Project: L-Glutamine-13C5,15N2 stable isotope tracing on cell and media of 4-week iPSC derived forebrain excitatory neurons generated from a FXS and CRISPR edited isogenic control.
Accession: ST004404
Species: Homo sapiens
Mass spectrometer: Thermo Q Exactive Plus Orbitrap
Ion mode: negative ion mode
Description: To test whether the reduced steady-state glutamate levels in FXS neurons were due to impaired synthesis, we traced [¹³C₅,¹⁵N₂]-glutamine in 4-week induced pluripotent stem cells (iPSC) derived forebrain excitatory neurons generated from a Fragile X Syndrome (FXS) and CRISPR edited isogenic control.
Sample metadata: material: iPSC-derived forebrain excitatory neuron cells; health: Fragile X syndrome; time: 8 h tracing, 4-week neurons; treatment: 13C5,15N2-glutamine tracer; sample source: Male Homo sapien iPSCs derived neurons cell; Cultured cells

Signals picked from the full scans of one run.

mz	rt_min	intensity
275.090	16.17	1.2e5
299.126	16.17	1.2e5
276.110	16.17	1.1e5
288.111	16.17	1.1e5
229.109	16.17	1.1e5
292.095	16.17	1.0e5
234.063	16.17	1.0e5
259.084	16.17	9.9e4
309.122	16.17	9.7e4
254.080	16.17	9.6e4
240.871	16.22	1.5e5
154.946	16.27	1.6e5
244.906	16.27	1.4e5
195.905	16.32	5.3e5
310.878	16.32	1.0e5
272.883	16.32	2.8e5
117.020	16.34	2.3e5
178.933	16.34	1.1e5
352.894	16.39	9.5e4
350.870	16.39	9.3e4
